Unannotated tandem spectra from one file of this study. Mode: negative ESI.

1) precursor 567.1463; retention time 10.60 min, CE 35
# M/Z;rel_int
230.0348;100
231.0385;6
313.9951;4
389.1221;3
390.1256;6
391.1287;3
415.1023;2
428.0675;3
498.9269;6
499.0271;6
521.0101;54
522.0139;9
546.1703;2
547.1744;3

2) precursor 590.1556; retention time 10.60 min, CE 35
# M/Z;rel_int
230.0121;100
231.0158;9
232.0077;2
438.9915;5
498.9782;4
499.9821;20
500.9766;10
510.0973;7

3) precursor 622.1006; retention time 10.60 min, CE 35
# M/Z;rel_int
357.9588;3
427.0455;100
428.0489;14
529.7360;2
553.9600;3
576.8909;4
577.7728;3
577.8982;23
578.7799;26
578.9042;7
579.1009;12

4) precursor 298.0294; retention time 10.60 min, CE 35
# M/Z;rel_int
113.0353;7
134.9078;5
175.0415;3
230.0349;76
231.0386;6
252.0189;100
253.0227;8

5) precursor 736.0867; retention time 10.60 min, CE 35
# M/Z;rel_int
482.9863;100
483.9254;14

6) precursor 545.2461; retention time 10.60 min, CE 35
# M/Z;rel_int
194.0455;2
263.9793;3
350.0855;13
369.2128;3
370.0237;4
402.8046;3
469.2288;2
485.2235;18
486.2270;3
526.9715;3
527.2340;100
528.2374;15

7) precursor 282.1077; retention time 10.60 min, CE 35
# M/Z;rel_int
164.0541;100
165.0580;4
174.1089;3
218.1028;3
265.1313;3

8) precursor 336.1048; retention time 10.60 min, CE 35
# M/Z;rel_int
95.0230;5
103.0131;2
113.0349;100
114.0383;3
160.0554;80
161.0588;5
175.0411;58
176.0451;3
186.8736;3
221.8637;2

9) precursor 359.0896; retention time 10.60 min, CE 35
# M/Z;rel_int
145.0758;6
261.1131;3
279.1252;100
280.1290;12
342.0611;85
343.0642;11

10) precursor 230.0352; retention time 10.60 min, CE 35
# M/Z;rel_int
150.0003;100

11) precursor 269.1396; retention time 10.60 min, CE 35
# M/Z;rel_int
206.0323;3
210.0961;100
211.0999;9
226.0160;3
242.0123;2

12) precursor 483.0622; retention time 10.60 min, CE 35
# M/Z;rel_int
229.9871;100
229.9923;26

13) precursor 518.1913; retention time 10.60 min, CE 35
# M/Z;rel_int
150.0668;4
230.0313;100
231.0350;7
437.0326;5
438.0355;14
439.0289;28
449.9796;2

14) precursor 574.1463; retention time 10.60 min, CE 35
# M/Z;rel_int
230.0361;100
231.0397;7
310.0004;8
423.0894;2
461.0771;61
462.0784;7
493.9964;3
494.9966;6
499.0276;5
528.1227;2
538.9839;5
556.0070;8
556.1068;3

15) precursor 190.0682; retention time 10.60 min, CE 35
# M/Z;rel_int
146.0739;100
146.9515;4
147.0774;6
172.0557;2

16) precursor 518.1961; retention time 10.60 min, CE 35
# M/Z;rel_int
150.0725;3
230.0370;100
231.0406;7
286.9699;4
303.9742;3
366.0048;4
367.0107;11
436.0319;5
437.0381;15
438.0410;41
439.0342;83
449.9847;3

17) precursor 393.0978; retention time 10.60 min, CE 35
# M/Z;rel_int
175.0244;15
217.0171;16
217.0479;41
272.8287;73
274.0023;85
295.9842;48
303.7738;19
347.0555;100
347.9161;94
348.0591;12
350.0565;69
354.9685;22
356.9648;38
375.0491;65

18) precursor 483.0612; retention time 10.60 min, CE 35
# M/Z;rel_int
150.0721;5
230.0363;100
231.0402;4

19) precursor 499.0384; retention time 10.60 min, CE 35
# M/Z;rel_int
230.0369;19
285.9997;3
419.0641;100
420.0675;15

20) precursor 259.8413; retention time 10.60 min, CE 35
# M/Z;rel_int
178.0676;3
180.0836;48
181.0539;3
181.0871;4
216.0626;2
221.8633;100
222.8633;11
223.8605;59
224.8604;4
241.1308;3
243.1466;2

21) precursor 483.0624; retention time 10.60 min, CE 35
# M/Z;rel_int
150.0572;3
229.9701;100

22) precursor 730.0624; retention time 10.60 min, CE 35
# M/Z;rel_int
499.0202;100
500.0235;14
650.0968;17
651.1000;3

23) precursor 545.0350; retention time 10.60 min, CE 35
# M/Z;rel_int
499.0229;100
500.0262;16

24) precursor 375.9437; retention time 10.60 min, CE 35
# M/Z;rel_int
223.9773;3
230.0124;100
231.0159;6
295.9458;4
295.9866;3

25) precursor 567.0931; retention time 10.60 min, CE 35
# M/Z;rel_int
230.0122;100
231.0156;5
313.9649;3
390.0257;3
428.0261;6
429.0299;2
498.9841;4
520.9617;27
521.9651;4

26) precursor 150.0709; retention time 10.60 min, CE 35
# M/Z;rel_int
107.0503;100
107.9949;29

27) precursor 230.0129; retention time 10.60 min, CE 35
# M/Z;rel_int
150.0021;100

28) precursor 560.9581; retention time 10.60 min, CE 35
# M/Z;rel_int
230.0122;4
434.9949;3
479.9925;5
481.0000;100
482.0028;15
514.9514;41
515.9542;4

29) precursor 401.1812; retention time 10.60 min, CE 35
# M/Z;rel_int
113.0326;6
175.0389;17
193.0512;39
225.0959;5
225.1320;54
226.1356;5
230.0323;7
243.9436;5
333.1482;6
343.1698;6
355.9458;5
357.0853;100
358.0881;19
365.9624;12

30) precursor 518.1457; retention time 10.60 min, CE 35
# M/Z;rel_int
150.0553;4
230.0122;100
231.0158;6
366.9738;5
437.9976;5
438.9909;8

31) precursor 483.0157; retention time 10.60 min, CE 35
# M/Z;rel_int
229.9826;100
230.9089;3

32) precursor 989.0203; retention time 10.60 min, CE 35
# M/Z;rel_int
483.0139;100
484.0170;9
736.0162;17

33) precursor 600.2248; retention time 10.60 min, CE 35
# M/Z;rel_int
230.0299;100
231.0336;6
252.0140;18
347.1992;3
409.0788;3

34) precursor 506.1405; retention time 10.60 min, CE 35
# M/Z;rel_int
230.0367;21
313.0596;10
327.0764;5
331.0717;11
355.0739;81
356.0781;5
373.0861;100
374.0895;5
426.0259;4
459.9395;3
461.0778;14
462.0814;3
490.1178;3
491.1208;3

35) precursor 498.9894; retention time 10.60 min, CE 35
# M/Z;rel_int
150.0555;2
230.0124;34
285.9699;3
419.0225;100
420.0256;14

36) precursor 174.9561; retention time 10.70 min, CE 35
# M/Z;rel_int
130.8881;100
146.9227;2

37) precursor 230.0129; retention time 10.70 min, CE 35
# M/Z;rel_int
149.9875;100

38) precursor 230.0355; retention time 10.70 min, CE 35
# M/Z;rel_int
149.9685;100
150.9824;2

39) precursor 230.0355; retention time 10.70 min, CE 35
# M/Z;rel_int
149.9751;100
150.9347;2

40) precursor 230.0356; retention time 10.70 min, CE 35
# M/Z;rel_int
150.0301;100
150.9358;2

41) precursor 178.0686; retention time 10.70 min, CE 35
# M/Z;rel_int
133.9954;100

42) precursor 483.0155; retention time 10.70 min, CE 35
# M/Z;rel_int
230.0536;100

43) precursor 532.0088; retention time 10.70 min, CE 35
# M/Z;rel_int
208.9071;9
247.8383;32
254.8560;15
309.9697;13
334.8125;26
355.1023;26
389.7694;64
390.7697;10
412.7593;24
425.9802;28
433.9599;8
464.7748;8
486.0017;100
495.9986;39

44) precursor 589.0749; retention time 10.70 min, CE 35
# M/Z;rel_int
230.0122;100
231.0156;5
437.9969;2
498.9790;65
499.9820;9
508.1049;4
509.1032;5
520.9608;9

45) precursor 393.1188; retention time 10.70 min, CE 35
# M/Z;rel_int
113.0362;3
175.0425;5
197.0265;3
202.0449;14
217.0697;100
218.0734;9
331.1122;7
333.0916;11
375.1059;15

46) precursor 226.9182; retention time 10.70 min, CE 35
# M/Z;rel_int
79.9559;11
80.9637;14
96.9582;19
135.8990;14
137.8960;7
146.0215;22
147.0418;13
148.0370;100
165.1245;11
183.0982;6
198.9182;7
209.0765;9
209.1128;12
209.1254;7

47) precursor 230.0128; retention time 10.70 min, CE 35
# M/Z;rel_int
149.9931;100

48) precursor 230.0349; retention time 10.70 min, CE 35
# M/Z;rel_int
79.9651;2
150.0702;100
151.0740;4

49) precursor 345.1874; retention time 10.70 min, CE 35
# M/Z;rel_int
101.0327;4
113.0339;36
131.0462;13
133.0256;3
157.0279;7
163.0390;6
175.0402;17
191.0368;3
193.0525;100
194.0563;4
230.0336;7
302.0189;5
308.9365;6
327.1740;12

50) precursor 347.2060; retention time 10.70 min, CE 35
# M/Z;rel_int
113.0367;38
129.0331;9
152.9111;5
157.0307;16
175.0430;10
193.0552;4
196.9051;45
220.8758;14
229.1677;4
287.1784;4
302.9803;9
312.0608;5
329.1930;100
330.1965;12

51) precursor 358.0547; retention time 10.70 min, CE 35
# M/Z;rel_int
113.0238;9
160.0398;100
161.0432;8
182.0217;82
183.0252;6
197.0062;14
200.0327;20
242.0431;7
270.0380;6
278.0432;9
296.0537;24
298.0329;45
340.0435;78
341.0470;9

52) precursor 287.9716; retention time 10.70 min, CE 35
# M/Z;rel_int
230.0125;100
231.0160;7
243.9644;5
251.9945;22

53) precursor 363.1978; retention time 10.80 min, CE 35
# M/Z;rel_int
113.0320;46
129.0285;7
157.0261;21
175.0384;15
187.0524;100
187.1487;29
188.0559;9
197.0223;7
223.8919;9
301.0949;16
303.0741;13
303.1707;26
345.0888;13
345.1848;60

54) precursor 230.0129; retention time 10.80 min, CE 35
# M/Z;rel_int
150.0654;100

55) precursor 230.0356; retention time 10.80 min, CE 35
# M/Z;rel_int
150.0102;100
150.9710;2
151.0119;2

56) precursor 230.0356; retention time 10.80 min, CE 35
# M/Z;rel_int
149.9452;100

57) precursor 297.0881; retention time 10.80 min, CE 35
# M/Z;rel_int
85.0355;8
95.0207;10
103.0112;3
113.0331;100
114.0365;4
121.0389;61
175.0394;78
230.0328;29
250.0008;3
252.0168;33
254.0697;5
255.1935;3
279.0779;5
281.0837;6

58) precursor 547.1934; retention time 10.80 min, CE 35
# M/Z;rel_int
212.0017;13
242.0125;37
260.8729;15
262.8677;17
263.1033;100
283.0817;44
352.8231;9
370.9059;9
372.0152;21
380.9447;19
410.0159;9
438.8824;10
448.9700;17
510.9492;10

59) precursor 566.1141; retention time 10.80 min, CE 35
# M/Z;rel_int
230.0374;37
242.0022;9
252.0215;21
386.0557;3
389.1245;5
390.0655;60
391.0689;8
391.1042;4
428.0692;100
429.0723;10
497.2878;6
498.2917;3
498.9293;3
521.0125;8

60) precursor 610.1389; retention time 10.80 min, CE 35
# M/Z;rel_int
230.0319;100
231.0356;7
252.0160;50
253.0192;3
428.0636;14
433.1875;3
434.0902;58
435.0934;7
458.1002;5
459.1040;2

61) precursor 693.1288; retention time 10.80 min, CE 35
# M/Z;rel_int
273.0371;4
313.0557;4
335.0377;100
336.0405;8
379.0340;4
379.0635;46
380.0673;5
457.0123;4
513.0548;3
517.0639;10
517.1015;17
518.1307;4
555.0964;86
556.1001;11

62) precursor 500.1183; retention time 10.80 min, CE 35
# M/Z;rel_int
150.0557;7
194.0455;67
195.0490;4
198.0168;11
216.0275;100
217.0310;6
252.9375;5
283.0820;38
284.0853;4
380.8226;18
424.1034;6
440.9452;15
455.9004;8
464.0309;4

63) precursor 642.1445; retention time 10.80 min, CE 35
# M/Z;rel_int
357.9590;2
358.0538;100
358.8401;3
359.0572;10
393.8338;2

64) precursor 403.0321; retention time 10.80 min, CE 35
# M/Z;rel_int
113.0241;2
175.0245;9
193.0351;3
227.1286;6
260.8732;3
282.9897;3
283.0820;100
284.0854;10
357.0058;3

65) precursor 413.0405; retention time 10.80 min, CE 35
# M/Z;rel_int
258.9768;3
345.1550;4
367.0342;100
368.0377;12

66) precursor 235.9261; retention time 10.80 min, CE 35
# M/Z;rel_int
101.9405;27
145.9303;100
178.0505;7

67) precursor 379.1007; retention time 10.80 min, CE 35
# M/Z;rel_int
151.0547;12
153.0341;12
155.0111;24
179.0886;39
181.0680;100
201.0726;15
203.0521;29
223.0826;28
231.0860;13
263.0789;24
275.0799;82
319.0738;14
350.0586;70
351.0663;78

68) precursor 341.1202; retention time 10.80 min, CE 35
# M/Z;rel_int
95.0230;6
113.0350;100
114.0387;3
121.0771;6
165.0712;43
166.0750;3
175.0411;42
190.9467;2
230.0350;4
252.0187;10
273.1173;8
279.1137;5
323.1076;32
324.1114;4

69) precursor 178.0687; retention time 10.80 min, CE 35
# M/Z;rel_int
134.0588;100

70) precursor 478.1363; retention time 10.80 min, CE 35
# M/Z;rel_int
194.0456;85
212.9448;9
260.8731;21
283.0821;100
284.0854;10
294.9738;10
357.9590;38
358.0542;32
358.8404;67
358.9780;10
380.8232;17
409.8902;9
431.9811;25
449.9919;10

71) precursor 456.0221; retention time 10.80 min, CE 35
# M/Z;rel_int
178.9627;3
193.0349;4
216.9089;15
260.8732;7
279.9892;100
280.9924;6
294.9736;37
312.9842;87
313.9873;4
336.8585;3
348.8926;4
358.0539;3
358.8414;4
419.9943;12

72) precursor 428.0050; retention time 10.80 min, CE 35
# M/Z;rel_int
171.9459;10
229.9513;4
245.9464;15
261.9930;3
320.9144;2
338.0089;100
339.0118;12
355.0117;8
356.0174;4
359.8707;3
361.1500;2
383.0065;34
384.0139;36
385.0176;3

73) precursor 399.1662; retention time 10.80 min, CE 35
# M/Z;rel_int
152.0839;12
153.0917;15
175.0244;24
193.0350;22
205.1229;21
238.9949;13
281.1390;13
319.0819;18
338.0090;24
356.0194;21
361.1499;15
381.0072;14
381.1547;100
382.1582;13

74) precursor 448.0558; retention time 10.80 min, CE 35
# M/Z;rel_int
175.0244;25
212.0018;100
213.0054;38
227.9357;16
234.8691;18
271.1546;23
272.9383;18
310.9385;19
315.0814;19
350.0877;32
368.0067;14
402.9976;53
405.0383;33
431.0171;17

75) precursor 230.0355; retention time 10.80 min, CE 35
# M/Z;rel_int
150.0171;100

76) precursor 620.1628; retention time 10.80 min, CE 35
# M/Z;rel_int
193.0349;13
283.0818;46
335.9767;25
336.0719;100
337.0749;12
355.0117;7
396.0142;25
397.0189;5
409.0219;17
424.0090;16
443.9020;9
512.0249;70
513.0282;13
522.9471;5

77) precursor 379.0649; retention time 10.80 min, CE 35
# M/Z;rel_int
153.0186;13
154.9955;23
179.0707;43
181.0500;100
201.0527;15
203.0320;29
223.0607;28
231.0634;13
263.0532;25
275.0532;84
319.0432;14
344.0747;16
350.0251;72
351.0327;78

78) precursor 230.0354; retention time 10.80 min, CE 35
# M/Z;rel_int
149.9922;100

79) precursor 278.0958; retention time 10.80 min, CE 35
# M/Z;rel_int
106.9896;3
124.0177;100
191.0916;3
260.0833;17
260.1187;2

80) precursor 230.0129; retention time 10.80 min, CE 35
# M/Z;rel_int
149.9779;100

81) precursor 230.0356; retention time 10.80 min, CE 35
# M/Z;rel_int
150.0623;100

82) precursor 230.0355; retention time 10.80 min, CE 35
# M/Z;rel_int
150.0551;100

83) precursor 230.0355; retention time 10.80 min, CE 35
# M/Z;rel_int
150.0355;100

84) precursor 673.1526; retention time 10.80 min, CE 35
# M/Z;rel_int
193.0349;3
336.0719;61
337.0746;6
396.0144;8
470.0139;5
478.0030;10
505.7893;5
512.0249;100
513.0278;18
530.0354;49
531.0401;11
531.7006;4
542.9571;4
627.0999;4

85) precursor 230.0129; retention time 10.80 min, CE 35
# M/Z;rel_int
150.0105;100

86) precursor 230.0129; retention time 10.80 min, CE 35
# M/Z;rel_int
150.0228;100

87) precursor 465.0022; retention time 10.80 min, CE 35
# M/Z;rel_int
289.0712;5
301.8857;2
310.9385;11
366.9064;5
367.7871;3
397.1124;4
418.9958;100
419.9983;11

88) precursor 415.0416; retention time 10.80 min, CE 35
# M/Z;rel_int
239.0085;9
379.0639;100
380.0673;16

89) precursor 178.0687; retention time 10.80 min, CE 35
# M/Z;rel_int
134.0099;100
135.0421;3

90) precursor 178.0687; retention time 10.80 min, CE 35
# M/Z;rel_int
133.9729;100
135.0430;2

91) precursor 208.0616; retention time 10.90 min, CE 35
# M/Z;rel_int
163.9970;100
